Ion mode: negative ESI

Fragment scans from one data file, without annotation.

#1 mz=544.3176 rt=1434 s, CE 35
367.3224   3
492.3455   4
493.3492   2
494.3245   100
495.3280   18
527.4099   3

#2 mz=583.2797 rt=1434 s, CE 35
369.1736   2
407.2469   100
408.2498   10
503.3220   10
515.1037   2

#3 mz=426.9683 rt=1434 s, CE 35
406.9613   100
407.9647   8
408.3563   2

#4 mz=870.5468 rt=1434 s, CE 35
436.2828   4
671.4666   5
697.4803   29
698.4881   26
699.4939   7
741.5322   10
742.5383   33
756.5533   21
757.5592   9
766.5344   23
767.5406   8
802.5601   64
803.5616   23
809.6411   20
810.5197   100
810.6436   4
810.6580   5
811.5352   33
811.6701   94
818.5705   2
819.5712   2
820.5818   7

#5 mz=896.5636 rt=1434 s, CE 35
367.1577   4
462.2972   4
613.3424   3
723.4947   8
724.5040   6
745.3951   4
768.5527   19
782.5685   5
790.4565   2
791.5446   4
792.5532   61
793.5560   18
804.4542   5
828.4729   7
828.5752   61
829.5764   20
834.6374   3
835.6403   90
836.5413   100
836.6481   100
837.5447   33
837.6540   23
860.6103   3

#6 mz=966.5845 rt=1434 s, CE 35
457.2355   100
458.2389   20
459.2438   2
462.2987   4

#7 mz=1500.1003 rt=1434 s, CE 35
742.5376   100
743.5420   27

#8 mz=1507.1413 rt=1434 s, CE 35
685.5279   4
686.5337   6
687.5370   8
688.5408   6
689.5588   100
690.5625   23
742.5362   8
743.5417   3
745.5490   2
746.5555   2
747.5602   4
748.5211   10
749.5845   47
750.5954   12
802.5593   6
803.5640   3
1447.1172   21
1448.1229   14

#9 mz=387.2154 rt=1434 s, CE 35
257.2277   7
301.2174   26
302.2210   5
319.2278   100
320.2314   15
341.2104   6

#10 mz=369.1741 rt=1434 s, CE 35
169.9928   11
199.1341   3
219.9896   2
229.1445   15
235.9261   11
243.1963   8
291.1038   8
297.2433   27
303.2332   14
308.2677   47
309.2792   12
311.2591   19
313.2167   8
314.1162   20
323.1995   12
325.2146   8
325.2746   7
327.1966   11
327.2329   24
327.2697   9
327.2903   13
341.2101   7
343.2246   10
352.2575   86
353.1785   17
353.2122   18
353.2702   28
353.3057   100

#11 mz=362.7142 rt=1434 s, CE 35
126.9043   7
236.1373   5
242.0822   9
251.2009   6
255.2326   21
263.2013   8
294.2150   10
295.2264   6
300.2409   23
301.2534   42
316.8700   15
317.1757   5
317.2092   12
318.1790   65
318.2520   26
318.2868   10
318.9794   65
319.1828   9
319.2283   62
319.2638   100
319.2980   10
335.2575   5
344.2310   33
344.8644   96
345.2433   77
345.2803   7
345.8653   10
362.7139   60

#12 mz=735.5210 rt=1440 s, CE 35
685.5282   100
686.5313   28

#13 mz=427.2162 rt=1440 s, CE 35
207.1005   7
285.1166   100
286.1204   9
299.1314   8
300.1401   21
301.2536   88
302.2570   9
312.9727   7
313.1476   9
347.2230   6
347.2590   44
353.1791   63
354.1825   8
359.2203   31
364.3665   25
365.3062   8
369.1740   19
381.1955   10
383.2259   96
383.2565   17
384.2288   13
406.9614   30
408.3210   14
408.3560   80
409.2957   24
409.3305   11
409.3594   13
427.2157   10

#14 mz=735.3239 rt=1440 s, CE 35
367.1584   100
368.1618   13
685.5276   37
686.5315   5

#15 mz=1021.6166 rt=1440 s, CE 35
432.3127   32
433.3159   5
512.2693   100
513.2724   16
685.5289   58
686.5321   10
962.7203   3

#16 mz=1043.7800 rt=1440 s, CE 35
343.2290   6
685.5285   100
686.5317   21
984.7042   3
985.7061   2

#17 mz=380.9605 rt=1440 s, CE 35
152.9964   5
159.1029   3
213.1497   2
239.1655   4
263.2382   3
268.9832   31
285.1020   4
295.2278   16
301.2541   2
312.9728   100
313.2747   3
313.9755   4
319.2642   18
319.2991   6
334.2447   5
335.2594   3
335.2957   4
335.3324   2
336.2627   4
337.1670   3
337.2748   26
337.3100   10
362.1547   2
362.2414   4
362.2769   2
363.1822   2
363.2538   29
363.2902   12

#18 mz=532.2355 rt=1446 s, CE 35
200.9550   3
277.1234   9
307.2644   24
311.1324   11
355.3218   4
366.9401   16
379.1949   8
380.2018   5
393.2107   5
412.2856   22
435.2210   100
436.2241   14
437.2365   62
438.2399   12
448.2526   17
457.2028   7
465.1928   4
465.3048   4
469.4400   3
486.2294   19
487.3790   4
488.2452   76
489.2488   11
513.3586   9
513.4288   5
514.2242   69
514.3616   4
515.2277   11

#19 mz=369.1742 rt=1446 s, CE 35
169.9924   9
173.1182   13
177.0915   8
235.9255   23
297.2426   10
298.2461   9
299.2224   21
303.2321   34
308.2668   21
309.2795   51
311.2583   22
313.1402   13
323.1986   66
325.2153   36
325.2731   14
327.1612   12
327.1962   21
327.2327   100
327.2683   29
341.2090   11
343.2249   52
345.2405   11
352.1988   7
352.2563   27
353.2097   10
353.2694   55
353.3050   20
355.1862   27

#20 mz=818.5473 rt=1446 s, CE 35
750.5417   3
768.5543   100
769.5566   21

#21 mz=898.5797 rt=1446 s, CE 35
725.5114   7
726.5177   7
769.5577   4
770.5679   17
784.5844   4
794.5658   2
830.5889   57
831.5889   7
837.6536   6
838.5546   100
838.6623   2
839.5593   26

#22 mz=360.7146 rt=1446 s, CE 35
251.1288   4
273.1848   4
292.0952   5
293.2120   6
293.2483   6
299.2376   87
303.1012   10
312.2016   4
313.2146   20
315.1104   3
315.2306   6
316.9836   4
317.1758   59
317.2123   14
317.2482   95
317.2822   20
331.2250   6
332.1771   6
332.2689   4
333.2417   17
342.1608   44
342.8703   8
343.1696   12
343.2276   100
343.2637   11
343.9618   12
344.9598   9
360.7141   63

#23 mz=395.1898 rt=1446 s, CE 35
145.0504   4
171.1024   4
249.1497   24
250.1530   2
267.1601   14
269.1398   9
284.0498   3
289.2170   5
326.1873   5
330.9796   21
333.2063   3
333.2800   15
334.2838   3
349.2748   5
350.2784   7
351.2540   64
351.2901   19
351.3260   4
352.2573   10
352.2937   3
359.2590   5
376.2578   6
377.1409   4
377.1968   100
377.2694   32
377.3051   6
378.2003   17
378.2729   5

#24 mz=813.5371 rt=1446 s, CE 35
277.1456   5
520.3416   4
685.5281   34
686.5320   9
745.5493   72
746.5528   19
752.5587   16
753.5089   42
754.5768   100

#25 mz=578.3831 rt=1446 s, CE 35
517.3494   4
518.3609   100
519.3639   19
559.4716   5
560.4760   3

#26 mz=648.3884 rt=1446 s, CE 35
255.2326   21
256.2359   2
268.9826   5
312.9724   3
354.9606   100
480.3090   24
481.3124   5
482.9278   2
589.3142   40
590.3174   12
616.3615   74
617.3645   28

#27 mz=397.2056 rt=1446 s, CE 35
253.2538   6
307.2280   9
311.2224   10
316.1916   9
317.2120   6
319.3004   6
328.9035   24
335.2955   22
337.3108   11
341.1435   6
351.3270   12
351.3625   15
352.2939   14
353.1787   29
353.2490   12
353.2698   10
353.3060   25
367.1222   12
367.1800   9
369.1952   22
378.2729   15
379.1572   12
379.2851   100
379.3214   13
379.3579   66
380.2887   12
395.1521   7
395.3527   23

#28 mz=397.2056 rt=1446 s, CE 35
192.9292   7
267.1967   9
287.2015   10
312.9729   8
316.2734   8
317.2122   17
318.2071   26
319.3010   10
328.9036   32
330.9793   7
334.2835   9
335.2958   26
337.3110   12
341.1433   11
351.3268   15
352.2941   10
352.3294   8
353.1790   96
353.2681   8
353.3058   24
354.1822   16
367.1209   7
378.2730   29
379.1590   17
379.2851   100
379.3209   13
379.3569   11
380.2882   15

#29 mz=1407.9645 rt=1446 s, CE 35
591.3292   8
650.4028   100
651.4063   23
742.5379   17
743.5411   4
1348.8904   4
1349.8939   2

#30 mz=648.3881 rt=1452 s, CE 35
255.2332   19
480.3092   23
481.3126   3
589.3139   53
590.3172   11
616.3610   100
617.3645   23

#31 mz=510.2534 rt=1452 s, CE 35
283.2646   13
284.2679   27
285.2709   4
412.2857   4
430.2961   100
431.2992   19
466.2634   2
491.3732   2

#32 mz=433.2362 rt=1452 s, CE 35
152.9965   100
153.9998   2
171.0070   7
364.1527   3
371.2955   3
389.3060   16
390.3093   3
415.2848   8
415.3209   3

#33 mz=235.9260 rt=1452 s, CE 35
101.9407   49
145.9305   100
168.9891   4
170.9872   3
191.1075   7
192.1024   4

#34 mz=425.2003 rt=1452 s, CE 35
326.1556   25
327.1592   4
363.3631   42
364.3667   8
381.3021   4
381.3372   8
406.3046   3
407.2825   3
407.3175   20
407.3526   100
408.3210   4
408.3561   18

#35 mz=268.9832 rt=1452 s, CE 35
89.0238   5
118.9921   100
126.9043   11
133.0765   8
161.1078   13
171.1023   4
184.0874   4
187.1234   9
189.0555   57
189.0915   5
200.8804   12
201.1393   10
205.1232   21
207.1745   5
218.9859   30
223.2066   14
224.1185   10
224.1372   5
225.1495   6
225.1854   11
225.2219   25
239.2380   29
241.1706   4
248.9783   5
251.1647   10
251.2013   13

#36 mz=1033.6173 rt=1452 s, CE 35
430.2975   4
510.2536   100
511.2561   10
524.2692   3

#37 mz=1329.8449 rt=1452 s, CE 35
605.3453   8
650.4026   15
651.4056   4
664.4183   100
665.4218   24
1270.7715   3

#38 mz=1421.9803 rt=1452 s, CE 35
605.3451   6
606.3460   2
664.4182   100
665.4216   43
666.4248   3
742.5378   13
743.5416   7
1363.9124   4

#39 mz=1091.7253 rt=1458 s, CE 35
508.3409   92
509.3441   12
568.3618   100
569.3650   15
1031.7031   16
1032.7075   5

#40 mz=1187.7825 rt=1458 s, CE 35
508.3406   6
605.3455   6
664.4188   100
665.4223   22

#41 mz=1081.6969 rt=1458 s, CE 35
508.3409   100
509.3442   13
557.4578   4
558.3330   79
559.3364   11
1031.7034   21
1032.7064   4

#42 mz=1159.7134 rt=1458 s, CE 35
508.3410   30
509.3449   2
568.3620   31
569.3644   3
576.3272   4
636.3491   100
637.3527   13
1099.6890   2

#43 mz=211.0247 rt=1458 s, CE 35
193.0140   100
194.0174   7

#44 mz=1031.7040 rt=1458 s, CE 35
508.3404   100
509.3440   15

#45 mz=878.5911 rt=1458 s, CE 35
818.5692   100
819.5734   33

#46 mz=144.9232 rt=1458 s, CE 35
100.9333   100
101.9334   2

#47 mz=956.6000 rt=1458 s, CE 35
433.2355   100
434.2388   11

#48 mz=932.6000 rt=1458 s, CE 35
407.2200   2
408.2228   2
409.2356   100
410.2388   9
872.5270   3

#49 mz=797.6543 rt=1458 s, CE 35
281.2501   1
283.2660   1
305.2500   2
306.2535   1
307.2661   1
449.3160   2
634.6146   1
635.6187   1
708.5708   1
726.5805   4
751.5044   1
797.6546   100

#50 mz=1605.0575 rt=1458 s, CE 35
508.3401   100
509.3435   16
558.3323   64
559.3350   11
1031.7013   24
1032.7050   11
1081.6962   14
1082.6969   6
1585.9240   6

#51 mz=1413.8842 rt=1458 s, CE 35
890.5205   100
891.5240   35
